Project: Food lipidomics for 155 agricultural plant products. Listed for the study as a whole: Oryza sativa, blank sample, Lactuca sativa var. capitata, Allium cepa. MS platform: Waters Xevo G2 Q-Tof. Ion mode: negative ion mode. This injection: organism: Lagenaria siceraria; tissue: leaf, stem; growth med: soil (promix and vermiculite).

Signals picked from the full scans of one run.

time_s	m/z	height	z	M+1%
837	322.714	2.3e2	-	-
837	189.857	2.9e2	-	-
837	206.977	2.0e2	-	-
837	255.823	2.7e2	-	-
838	109.040	5.8e2	-	-
838	199.805	3.4e2	-	-
838	143.866	2.4e2	-	-
838	132.870	6.4e2	-	-
838	134.037	3.2e2	-	-
838	261.894	2.4e2	-	-
839	107.025	2.5e2	-	-
839	206.973	2.2e2	-	-
839	256.958	1.9e2	-	-
839	243.901	2.6e2	-	-
839	318.720	2.0e2	-	-
839	144.880	1.9e2	-	-
839	320.723	2.8e2	-	-
840	109.044	4.3e2	-	-
840	100.932	4.4e2	-	-
840	106.042	2.7e2	-	-
840	199.805	3.6e2	-	-
840	121.040	2.1e2	-	-
840	257.824	3.2e2	-	-
840	322.720	2.9e2	-	-
840	341.053	2.1e2	-	-
841	255.824	3.2e2	-	-
841	132.866	3.1e2	-	-
841	182.838	2.0e2	-	-
841	134.868	4.3e2	-	-
841	322.715	3.1e2	-	-
841	134.037	2.1e2	-	-
842	187.860	2.2e2	-	-
842	221.847	5.4e2	-	-
842	144.884	4.4e2	-	-
842	199.808	3.1e2	-	-
842	259.820	1.9e2	-	-
843	109.045	6.1e2	-	-
843	320.717	4.1e2	-	-
843	179.840	2.2e2	-	-
843	261.892	3.0e2	-	-
843	168.882	2.3e2	-	-
843	210.955	2.2e2	-	-
844	322.715	3.5e2	-	-
845	178.978	3.5e2	-	-
845	134.034	2.6e2	-	-
845	206.974	2.3e2	-	-
845	243.899	3.1e2	-	-
845	318.720	2.7e2	-	-
846	263.897	1.9e2	-	-
846	120.055	2.0e2	-	-
846	137.006	5.0e2	-	-
846	261.896	3.4e2	-	-
846	210.951	2.9e2	-	-
847	189.863	3.8e2	-	-
847	187.858	3.3e2	-	-
847	106.042	3.0e2	-	-
847	221.839	3.9e2	-	-
847	164.837	3.7e2	-	-
847	134.864	3.3e2	-	-
847	121.040	2.5e2	-	-
848	132.871	3.4e2	-	-
848	160.842	2.7e2	-	-
848	197.810	5.4e2	-	-
848	255.826	3.5e2	-	-
849	320.715	2.5e2	-	-
849	322.718	2.3e2	-	-
849	210.951	3.4e2	-	-
849	182.924	2.6e2	-	-
850	100.936	3.8e2	-	-
850	221.845	6.1e2	-	-
850	255.829	2.9e2	-	-
850	210.956	3.8e2	-	-
850	243.899	2.9e2	-	-
850	297.869	2.4e2	-	-
850	223.846	1.9e2	-	-
851	322.724	3.5e2	-	-
851	162.840	2.8e2	-	-
852	137.010	3.4e2	-	-
852	669.459	2.2e2	-	-
852	252.996	2.0e2	-	-
852	119.026	2.0e2	-	-
852	180.841	6.8e2	-	-
853	107.027	3.4e2	-	-
853	320.720	4.0e2	-	-
853	106.041	1.9e2	-	-
853	109.042	6.3e2	-	-
853	178.978	3.8e2	-	-
853	276.741	3.1e2	-	-
853	100.934	2.8e2	-	-
853	123.056	2.2e2	-	-
853	243.902	2.5e2	-	-
854	132.868	3.0e2	-	-
854	221.840	4.0e2	-	-
854	142.884	2.6e2	-	-
854	146.966	2.0e2	-	-
854	221.845	5.4e2	-	-
854	261.896	3.9e2	-	-
855	261.889	2.0e2	-	-
855	297.872	1.9e2	-	-
855	136.053	2.9e2	-	-
